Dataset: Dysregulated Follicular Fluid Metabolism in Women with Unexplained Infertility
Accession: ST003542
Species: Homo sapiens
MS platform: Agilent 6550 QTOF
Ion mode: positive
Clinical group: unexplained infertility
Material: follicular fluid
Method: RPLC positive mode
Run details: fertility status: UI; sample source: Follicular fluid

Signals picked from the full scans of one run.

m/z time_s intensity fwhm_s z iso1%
258.9272 1056 3.8e2 22 - -
169.1221 1056 3.1e2 12 - -
129.1015 1059 1.3e4 9 - -
257.0419 1059 2.9e3 61 - -
112.0986 1059 1.5e3 11 - -
165.0540 1059 5.8e2 12 - -
201.0102 1059 5.6e2 10 - -
316.9687 1059 5.4e2 34 - -
192.9367 1059 5.3e2 18 - -
191.9680 1059 4.4e2 38 - -
150.0558 1059 3.9e2 11 - -
205.0817 1059 3.7e2 12 - -
315.0123 1060 1.5e3 54 - -
101.0174 1060 1.4e3 24 - -
214.9705 1060 1.3e3 21 - -
147.0528 1060 1.1e3 45 - -
102.9474 1060 4.3e2 61 - -
317.0111 1060 3.8e2 15 - -
274.9812 1060 3.6e2 37 - -
113.9630 1061 2.0e3 81 - -
255.0462 1061 9.3e2 33 - -
227.0749 1061 6.7e2 107 - -
127.1219 1061 6.4e2 29 - -
182.0648 1061 3.8e2 8 - -
193.1583 1061 2.6e2 17 - -
452.8779 1063 5.5e2 70 - -
130.0853 1063 4.2e2 19 - -
128.9987 1063 3.8e2 15 - -
183.9122 1063 2.9e2 12 - -
199.0003 1064 7.3e3 44 - -
141.9580 1064 9.0e2 93 - -
146.0588 1064 7.0e2 5 - -
434.8551 1064 6.3e2 47 - -
223.0914 1064 2.9e2 8 - -
258.0420 1066 6.6e2 44 - -
169.9885 1066 4.8e2 31 - -
265.0596 1066 3.6e2 16 - -
205.0468 1066 3.2e2 16 - -
112.9684 1067 7.6e2 27 - -
287.0521 1067 7.3e2 23 - -
